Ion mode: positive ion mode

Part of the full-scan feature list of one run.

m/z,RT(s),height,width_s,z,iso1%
335.083,345,1.9e1,10,-,-
777.400,345,1.7e1,6,-,-
477.226,345,1.2e1,6,-,-
317.067,346,8.2e0,5,-,-
231.059,346,6.1e0,9,-,-
339.090,346,5.1e0,12,-,-
135.980,347,1.8e1,16,-,-
109.520,347,4.1e0,8,-,-
181.937,348,1.5e1,13,-,-
124.966,348,1.2e1,11,-,-
309.244,349,5.1e0,10,-,-
297.100,350,1.7e1,29,-,-
119.967,350,1.6e1,47,-,-
236.953,350,1.0e1,20,-,-
155.977,351,1.0e1,15,-,-
236.184,351,9.1e0,6,-,-
823.353,351,6.1e0,11,-,-
102.955,351,6.1e0,8,-,-
182.976,352,2.0e1,6,-,-
126.969,352,1.3e1,10,-,-
127.051,352,7.9e0,9,-,-
112.964,353,1.5e1,14,-,-
103.971,353,9.1e0,10,-,-
595.226,353,8.1e0,11,-,-
141.009,354,3.3e1,9,-,-
112.023,354,2.7e1,5,-,-
109.973,354,1.2e1,9,-,-
111.023,356,1.8e1,10,-,-
187.941,357,2.0e1,16,-,-
139.994,358,3.2e1,9,-,-
182.972,358,2.4e1,5,-,-
114.975,358,2.1e1,17,-,-
176.975,358,1.2e1,12,-,-
323.015,358,9.1e0,8,-,-
133.942,358,6.1e0,5,-,-
737.354,359,2.2e1,6,-,-
680.203,360,2.5e1,6,-,-
335.078,360,2.0e1,9,-,-
281.076,360,1.1e1,9,-,-
1237.845,360,1.0e1,6,-,-
1237.360,361,2.2e1,5,-,-
102.514,362,1.3e1,32,-,-
158.009,362,1.1e1,6,-,-
153.140,363,8.1e0,9,-,-
135.984,366,1.6e1,9,-,-
156.999,366,7.3e0,8,-,-
184.940,367,1.6e1,17,-,-
191.153,367,1.4e1,6,-,-
109.110,367,1.2e1,9,-,-
116.978,367,1.1e1,8,-,-
125.977,369,2.5e1,7,-,-
154.981,370,3.1e1,20,-,-
160.088,370,2.8e1,5,-,-
141.005,371,3.2e1,11,-,-
112.963,371,1.8e1,14,-,-
317.071,371,7.1e0,8,-,-
645.301,371,4.1e0,6,-,-
121.967,371,4.1e0,10,-,-
108.970,372,2.1e1,20,-,-
114.979,373,1.7e1,5,-,-
159.975,373,1.0e1,7,-,-
313.922,375,1.4e1,8,-,-
125.974,377,3.3e1,47,-,-
245.905,379,7.3e0,9,-,-
576.216,380,2.9e1,13,-,-
267.915,380,1.3e1,33,-,-
185.993,380,9.5e0,17,-,-
391.306,381,1.0e1,7,-,-
302.871,382,1.2e1,6,-,-
159.975,382,1.0e1,5,-,-
391.007,382,6.1e0,5,-,-
323.280,383,1.2e1,5,-,-
189.938,383,1.1e1,10,-,-
223.076,383,6.5e0,22,-,-
182.974,384,2.3e1,24,-,-
153.968,384,1.4e1,7,-,-
179.121,385,3.0e1,5,-,-
231.989,385,2.8e1,6,-,-
297.102,385,1.9e1,17,-,-
281.072,385,1.6e1,12,-,-
260.903,385,1.1e1,10,-,-
109.520,385,5.1e0,24,-,-
135.983,386,2.1e1,7,-,-
110.985,386,1.1e1,5,-,-
409.008,387,1.5e1,8,-,-
112.964,388,1.8e1,8,-,-
185.935,388,1.6e1,7,-,-
661.305,388,1.5e1,6,-,-
183.938,388,1.1e1,7,-,-
100.086,388,5.1e0,7,-,-
100.963,389,2.1e1,28,-,-
127.045,389,8.4e0,9,-,-
142.994,390,2.3e1,11,-,-
146.074,390,1.0e1,6,-,-
153.134,390,8.1e0,4,-,-
128.961,391,2.2e1,39,-,-
183.938,391,1.1e1,7,-,-
267.918,392,1.2e1,13,-,-
593.263,392,1.0e1,8,-,-
236.954,392,8.9e0,12,-,-
114.973,393,2.7e1,11,-,-
179.002,393,2.4e1,12,-,-
211.437,393,6.1e0,9,-,-
116.975,394,1.7e1,8,-,-
118.968,394,1.1e1,5,-,-
133.942,394,6.1e0,7,-,-
100.970,395,1.4e1,7,-,-
300.882,395,1.4e1,12,-,-
135.981,396,2.1e1,26,-,-
297.110,396,1.5e1,11,-,-
135.941,396,4.1e0,8,-,-
182.976,397,2.4e1,15,-,-
155.984,398,1.0e1,9,-,-
128.045,398,5.2e0,6,-,-
399.076,399,2.0e1,5,-,-
142.969,400,1.3e1,10,-,-
126.977,400,1.3e1,32,-,-
163.123,400,9.1e0,6,-,-
158.013,401,1.8e1,17,-,-
181.943,401,1.5e1,20,-,-
147.941,401,1.1e1,6,-,-
143.001,402,1.8e1,11,-,-
299.871,402,4.8e0,8,-,-
677.388,402,4.1e0,5,-,-
130.976,403,2.1e1,47,-,-
109.977,403,1.4e1,16,-,-
189.940,403,1.3e1,21,-,-
102.962,404,7.1e0,8,-,-
183.975,404,5.1e0,11,-,-
187.936,405,2.3e1,32,-,-
154.974,406,3.1e1,12,-,-
112.026,406,2.9e1,9,-,-
116.976,406,1.5e1,6,-,-
409.017,406,1.2e1,7,-,-
236.965,406,9.1e0,7,-,-
261.857,406,5.1e0,10,-,-
179.084,406,4.1e0,5,-,-
181.136,407,1.7e1,6,-,-
149.946,407,1.6e1,5,-,-
185.998,407,1.1e1,14,-,-
266.912,408,8.1e0,8,-,-
118.970,409,8.8e0,10,-,-
102.014,409,4.1e0,9,-,-
153.139,410,8.1e0,18,-,-
675.376,410,6.1e0,7,-,-
695.374,410,6.1e0,10,-,-
108.913,411,5.1e0,10,-,-
179.003,412,2.2e1,37,-,-
159.981,412,1.2e1,13,-,-
155.017,413,9.1e0,8,-,-
143.001,414,1.7e1,18,-,-
157.002,415,1.1e1,9,-,-
109.033,415,9.1e0,11,-,-
146.965,415,8.1e0,7,-,-
298.110,415,6.0e0,11,-,-
256.867,415,5.1e0,11,-,-
116.977,416,9.1e0,7,-,-
150.002,416,3.0e0,7,-,-
187.940,417,3.0e1,12,-,-
130.974,417,2.3e1,15,-,-
243.902,417,2.0e1,16,-,-
391.008,417,5.1e0,8,-,-
128.965,418,2.3e1,9,-,-
449.128,418,1.6e1,7,-,-
108.524,418,9.1e0,13,-,-
241.211,418,5.1e0,11,-,-
127.049,419,1.1e1,9,-,-
133.939,419,6.1e0,8,-,-
267.921,420,1.5e1,13,-,-
523.264,420,1.2e1,16,-,-
124.966,420,1.1e1,15,-,-
159.977,420,1.0e1,6,-,-
523.125,420,9.1e0,9,-,-
141.006,421,3.0e1,8,-,-
231.059,421,1.1e1,13,-,-
109.974,422,1.3e1,8,-,-
244.902,422,4.1e0,14,-,-
183.933,423,1.4e1,6,-,-
101.688,423,3.0e0,8,-,-
119.972,424,1.7e1,7,-,-
158.017,425,1.4e1,27,-,-
146.970,425,9.9e0,10,-,-
185.934,426,3.0e1,6,-,-
184.937,426,2.5e1,16,-,-
128.960,426,2.1e1,18,-,-
135.938,426,5.9e0,8,-,-
187.935,427,3.0e1,14,-,-
126.978,427,1.7e1,7,-,-
204.079,427,1.4e1,4,-,-
106.914,427,7.1e0,9,-,-
296.895,427,6.1e0,6,-,-
339.240,428,1.2e1,6,-,-
202.438,430,4.1e0,4,-,-
335.071,431,1.8e1,9,-,-
149.950,431,1.0e1,6,-,-
300.872,431,8.1e0,13,-,-
579.195,432,2.4e1,10,-,-
102.959,432,9.8e0,10,-,-
391.304,432,9.1e0,8,-,-
150.001,432,7.1e0,6,-,-
